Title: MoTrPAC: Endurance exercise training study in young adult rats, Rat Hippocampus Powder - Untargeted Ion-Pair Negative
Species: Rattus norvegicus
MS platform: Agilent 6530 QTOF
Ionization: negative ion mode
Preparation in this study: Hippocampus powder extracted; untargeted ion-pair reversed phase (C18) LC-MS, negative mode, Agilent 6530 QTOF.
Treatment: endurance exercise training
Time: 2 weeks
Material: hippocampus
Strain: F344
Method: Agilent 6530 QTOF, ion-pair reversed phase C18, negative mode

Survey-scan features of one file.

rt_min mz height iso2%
1.34 392.202 2.3e4 -
1.34 130.063 2.2e4 -
1.34 523.272 1.7e4 -
1.34 261.132 1.4e4 -
1.34 88.041 1.3e4 -
1.34 916.480 1.1e4 -
1.35 851.402 8.3e3 -
1.37 466.124 2.4e4 -
1.37 472.179 2.0e4 -
1.40 482.128 1.0e4 -
1.40 585.217 9.8e3 -
1.42 323.078 1.2e4 -
1.42 778.231 8.1e3 -
1.42 595.167 7.5e3 -
1.44 464.097 2.2e4 -
1.44 605.116 2.1e4 8
1.44 281.031 2.0e4 -
1.44 140.012 1.6e4 -
1.44 736.186 1.2e4 -
1.44 877.205 7.6e3 -
1.47 788.182 7.4e3 -
1.50 887.154 8.6e3 18
1.50 1028.173 7.6e3 -
1.52 444.032 6.7e3 -
1.55 845.107 8.6e3 -
2.22 151.026 1.5e4 -
2.38 283.164 9.1e3 -
2.38 436.243 8.2e3 -
2.38 430.224 7.0e3 -
2.38 549.215 6.7e3 -
2.40 374.157 4.7e4 5
2.40 396.139 1.8e4 -
2.40 380.177 1.0e4 -
2.42 243.062 5.2e4 3
2.43 487.132 3.7e4 8
2.47 116.929 2.0e4 -
3.05 955.973 7.2e3 -
3.05 982.995 6.8e3 -
3.07 980.017 1.4e5 5
3.07 1037.931 2.4e4 10
3.63 132.924 8.8e3 -
3.65 245.971 2.3e4 -
3.70 183.971 2.4e4 -
3.73 146.046 6.7e4 2
3.75 102.056 1.1e4 -
3.75 331.046 9.0e3 -
3.75 115.921 7.1e3 -
3.76 215.961 1.1e4 -
3.81 414.127 6.7e3 -
4.08 116.929 7.5e3 -
4.25 132.030 7.6e3 -
4.26 143.976 6.9e3 -
4.28 115.921 1.6e4 -
4.28 132.924 1.0e4 -
4.30 231.956 1.2e4 7
4.30 99.926 7.2e3 -
4.65 158.939 7.6e3 -
4.70 116.929 7.3e3 -
4.88 605.036 7.6e3 16
4.90 547.121 2.1e4 5
4.91 487.100 1.8e4 -
5.21 445.053 2.8e4 4
5.53 435.959 7.9e3 -
5.54 547.084 8.0e3 -
5.56 273.038 6.0e4 3
5.59 142.999 7.1e3 -
5.68 175.025 2.2e4 -
5.68 173.009 1.7e4 -
5.69 440.106 6.7e4 5
5.69 326.111 2.1e4 -
5.71 134.047 3.6e4 -
5.71 533.186 2.3e4 5
5.71 266.090 1.5e4 -
5.71 586.098 1.4e4 18
5.71 511.028 1.0e4 8
5.71 129.020 8.2e3 -
5.73 380.030 9.9e3 14
5.76 493.018 1.2e4 14
5.86 191.020 2.4e4 -
5.86 209.031 1.2e4 -
5.88 147.030 9.3e3 -
5.89 500.126 4.1e4 6
5.89 617.205 3.1e4 5
5.89 518.136 1.2e4 -
5.89 87.010 7.7e3 -
5.89 102.976 7.1e3 -
5.89 639.187 6.6e3 -
5.91 308.099 3.6e4 3
5.91 554.150 3.3e4 -
5.91 245.044 1.7e4 -
5.93 406.076 2.1e4 -
5.94 582.069 1.0e4 -
5.94 680.044 7.4e3 -
5.96 194.947 7.3e4 -
5.96 96.970 4.8e4 -
5.96 176.936 2.6e4 -
5.96 78.960 1.5e4 -
5.96 488.878 1.5e4 -
5.96 586.854 7.2e3 -
5.96 560.141 7.1e3 16
5.98 292.923 3.5e4 -
5.98 390.900 2.3e4 -
5.98 639.766 1.7e4 -
5.98 541.789 9.7e3 8
5.99 343.995 7.3e3 -
6.08 134.895 2.4e4 -
6.09 955.972 1.6e4 -
6.09 136.892 9.0e3 -
6.23 639.011 8.1e3 8
6.26 519.052 3.3e4 7
6.26 801.064 8.7e3 13
6.43 1010.027 1.3e4 -
6.69 431.036 1.4e4 6
6.71 625.032 1.0e4 -
6.72 343.020 5.8e4 4
6.72 171.007 2.7e4 -
6.74 537.016 3.6e4 6
6.74 365.002 1.5e4 -
6.74 709.030 1.4e4 -
6.74 731.011 1.1e4 8
6.74 903.025 1.1e4 9
6.74 558.998 8.2e3 -
6.74 462.978 6.6e3 -
6.81 270.932 7.7e3 -
6.82 500.073 4.3e4 8
6.82 672.086 2.7e4 17
6.82 1001.152 1.5e4 22
6.84 478.091 1.9e5 7
6.84 807.157 6.1e4 19
6.84 829.138 1.6e4 -
6.84 566.107 1.4e4 9
6.84 823.123 1.4e4 17
6.84 657.125 1.3e4 16
6.84 980.173 1.3e4 28
6.84 1136.224 1.2e4 -
6.86 958.192 2.1e4 26
6.86 651.111 2.1e4 18
6.86 733.119 1.4e4 17
6.86 404.051 8.5e3 -
6.87 613.161 3.9e5 13
6.87 635.143 2.5e5 14
6.87 964.208 2.1e4 28
6.87 272.089 1.5e4 -
6.87 976.164 1.2e4 57
6.89 306.078 7.4e5 6
6.89 669.081 1.1e4 57
6.89 498.104 1.0e4 -
6.89 942.226 9.3e3 29
6.89 191.020 8.3e3 -
6.91 473.102 1.2e4 17
6.91 166.018 6.7e3 -
6.92 328.059 2.4e4 -
6.94 418.069 2.0e4 9
6.94 607.133 8.4e3 -
6.94 1076.201 8.4e3 31
6.94 406.002 6.7e3 -
6.96 769.117 1.6e4 18
6.96 763.101 1.3e4 15
6.96 881.110 9.4e3 -
6.97 440.051 3.3e4 8
6.99 574.027 6.6e3 -
7.01 536.096 1.7e4 10
7.02 462.034 7.5e3 -
7.16 774.095 6.8e4 8
7.16 796.076 1.6e4 -
7.16 969.186 7.7e3 20
7.17 892.120 1.1e4 21
7.19 662.103 4.5e5 6
7.19 540.054 2.7e5 4
7.19 760.078 4.7e4 11
7.19 932.633 7.6e3 -
7.21 993.658 6.9e4 -
7.21 662.605 1.2e4 -
7.21 834.115 8.8e3 18
7.22 1004.648 1.4e4 -
7.22 762.027 1.0e4 16
7.24 744.105 2.8e4 9
7.24 684.084 2.4e4 8
7.24 562.036 1.0e4 -
7.24 782.060 7.0e3 -
7.29 985.153 4.2e4 14
7.29 922.131 1.2e4 11
7.29 725.097 1.0e4 10
7.31 1007.135 1.9e4 16
7.31 692.112 1.9e4 8
7.31 322.044 1.0e4 -
7.32 645.095 8.4e3 -
7.34 582.074 6.7e3 -
7.37 980.016 2.0e5 4
7.37 982.991 5.5e4 4
7.37 955.971 1.9e4 35
7.37 1051.946 1.3e4 9
7.37 1037.931 7.8e3 -
7.39 146.966 1.1e4 -
7.61 221.031 1.0e4 -
7.62 465.050 7.9e3 -
7.69 378.098 3.0e4 7
7.69 400.079 8.4e3 -
7.69 325.015 7.5e3 -
7.71 704.118 7.0e3 29
7.72 638.127 2.1e4 11
7.72 259.022 1.2e4 -
7.72 660.109 6.7e3 -
7.76 519.052 1.4e4 9
7.76 541.034 6.7e3 -
7.87 583.058 3.0e4 -
7.87 493.027 2.5e4 8
7.87 449.058 8.0e3 -
7.87 929.076 7.4e3 -
7.87 515.009 7.2e3 -
7.89 647.065 1.8e5 6
7.89 323.029 3.6e4 -
7.89 669.047 2.7e4 8
7.89 971.101 1.9e4 15
7.89 993.082 1.8e4 16
7.89 1015.064 1.2e4 14
7.91 408.006 1.4e4 -
7.91 345.011 1.1e4 -
7.97 982.922 1.3e4 -
7.97 708.020 6.9e3 -
7.99 686.039 4.1e4 9
7.99 671.029 3.6e4 10
8.02 711.052 3.6e4 -
8.02 695.039 3.4e4 -
8.02 347.016 2.9e4 -
8.02 1095.060 2.8e4 -
8.02 1058.070 1.8e4 11
8.02 732.029 1.6e4 9
8.02 1080.051 1.2e4 -
8.02 748.040 9.2e3 -
8.09 832.068 8.9e3 -
8.09 447.028 8.5e3 -
8.12 146.966 1.2e4 -
8.34 513.255 8.8e3 7
8.40 61.989 8.9e3 -
8.45 473.260 1.2e4 -
8.47 709.118 7.1e3 -
8.49 1078.135 1.1e4 -
8.50 409.052 1.6e4 -
8.50 444.029 7.9e3 -
8.52 708.138 9.9e3 -
8.54 693.119 2.4e6 6
8.54 1040.183 9.6e5 12
8.54 565.166 2.8e4 5
8.54 445.981 2.8e4 8
8.54 59.959 9.2e3 -
8.54 1055.200 6.6e3 -
8.55 346.056 3.7e5 3
8.57 428.059 3.6e4 -
8.57 791.087 7.6e3 16
8.59 1062.163 1.8e5 12
8.59 715.101 1.1e5 7
8.59 1062.666 1.2e4 -
8.60 1084.145 4.9e4 11
8.60 800.077 1.1e4 11
8.60 1073.154 8.1e3 -
8.62 431.034 2.9e4 3
8.62 546.064 1.2e4 -
8.62 737.083 9.1e3 -
8.62 510.061 8.7e3 -
8.64 1169.122 6.8e3 16
8.69 557.281 1.9e4 8
8.72 146.966 1.1e4 -
8.75 506.157 1.0e4 10
8.80 517.287 2.6e4 7
8.97 601.308 3.5e4 8
8.97 61.989 1.4e4 -
8.97 604.283 7.8e3 -
8.99 506.156 1.1e4 -
9.00 958.207 2.0e4 18
9.00 655.108 1.8e4 17
9.00 940.197 9.7e3 16
9.00 980.189 8.4e3 27
9.00 306.077 7.0e3 -
9.02 635.127 1.5e4 -
9.04 711.070 8.3e3 18
9.05 611.146 1.4e6 15
9.09 633.127 9.7e4 -
9.09 561.313 2.0e4 7
9.15 485.102 7.7e3 19
9.22 536.069 1.1e4 -
9.22 822.181 7.3e3 -
9.25 645.334 3.3e4 11
9.25 648.309 1.3e4 10
9.27 846.158 8.5e3 10
9.27 146.966 7.4e3 -
9.29 613.141 1.8e5 6
9.29 698.118 1.6e4 13
9.29 635.123 1.2e4 -
9.30 61.989 2.5e4 -
9.30 982.991 1.7e4 -
9.30 608.315 6.7e3 -
9.32 604.070 1.4e5 -
9.32 605.339 4.0e4 9
9.32 626.052 1.3e4 -
9.32 599.194 9.2e3 -
9.34 587.030 2.8e4 6
9.34 1170.124 2.6e4 -
9.34 1192.106 1.4e4 -
9.34 1179.194 7.2e3 -
9.35 565.048 3.3e5 6
9.35 1153.083 1.3e4 16
9.37 1172.128 6.6e4 14
9.37 1131.102 3.7e4 14
9.37 1194.111 2.2e4 16
9.37 330.044 7.9e3 -
9.39 784.059 1.1e4 10
9.39 801.099 8.5e3 -
9.39 705.999 8.1e3 15
9.40 606.075 6.6e5 5
9.40 762.077 2.0e4 -
9.42 803.104 3.9e4 10
9.42 628.056 2.5e4 8
9.44 535.037 7.6e3 10
9.45 825.086 1.7e4 9
9.45 562.084 1.3e4 -
9.54 371.071 1.2e5 3
9.54 568.101 5.8e4 6
9.54 174.041 3.8e4 -
9.54 787.112 2.2e4 8
9.54 590.082 1.8e4 7
9.54 765.130 1.6e4 10
9.54 393.053 1.4e4 -
9.54 785.105 1.3e4 -
9.54 809.094 1.0e4 -
9.54 1006.123 9.3e3 -
9.54 584.067 7.6e3 11
9.54 781.096 6.7e3 12
9.55 588.075 3.7e4 -
9.55 686.123 8.5e3 12
9.59 649.366 2.4e4 7
9.64 733.386 3.4e4 11
9.64 736.362 2.1e4 10
9.64 1117.136 7.5e3 19
9.64 1139.118 7.4e3 17
9.65 558.065 1.4e5 6
9.65 580.046 9.3e3 -
9.65 525.019 8.4e3 -
9.65 643.042 6.8e3 12
9.65 788.069 6.6e3 -
9.67 665.069 2.8e4 10
9.67 687.050 7.4e3 7
9.67 382.100 6.6e3 -
9.68 1001.088 1.7e4 11
9.68 1023.070 1.1e4 13
9.70 442.017 4.5e4 4
9.70 885.041 1.9e4 13
9.70 907.022 1.2e4 -
9.72 402.995 9.8e3 -
9.72 846.020 9.2e3 7
9.73 693.392 2.7e4 9
9.73 694.128 2.2e4 -
9.73 696.366 1.3e4 9
9.75 61.989 1.7e4 -
9.80 742.068 6.1e4 7
9.80 840.036 2.2e4 12
9.80 507.141 7.7e3 -
9.80 620.020 6.9e3 -
9.82 777.412 2.5e4 15
9.82 780.387 2.0e4 13
9.83 784.067 1.7e4 -
9.83 762.085 1.5e4 -
9.83 96.961 1.0e4 -
9.85 664.118 4.1e5 6
9.85 686.099 2.2e4 6
9.85 1026.095 1.5e4 -
9.85 1082.063 8.8e3 14
9.87 1004.113 4.0e4 10
9.88 1091.147 2.7e4 16
9.88 700.967 1.9e4 6
9.90 338.989 7.1e4 3
9.90 678.985 6.9e4 7
9.90 1127.996 3.4e4 13
9.90 1040.963 1.7e4 11
9.92 766.019 2.9e5 6
9.92 1193.047 4.0e4 12
9.92 572.080 3.9e4 6
9.92 1106.014 3.0e4 12
9.92 740.393 1.5e4 12
9.92 737.418 1.2e4 12
9.92 1149.979 9.0e3 22
9.93 426.023 2.4e5 3
9.93 853.052 1.5e5 8
9.93 788.000 3.3e4 7
9.95 796.030 1.2e4 -
9.95 448.004 1.1e4 -
9.95 511.000 1.1e4 22
9.95 693.001 7.5e3 -
9.97 875.034 2.4e4 10
9.97 748.008 2.0e4 6
9.97 824.414 1.7e4 13
9.97 780.034 1.1e4 -
9.97 660.975 8.4e3 -
9.98 821.439 1.5e4 13
10.00 640.031 1.0e4 -
10.03 191.020 7.9e3 -
10.07 781.444 2.0e4 14
10.07 1015.554 1.2e4 22
10.08 784.419 2.1e4 11
10.10 1018.530 2.1e4 17
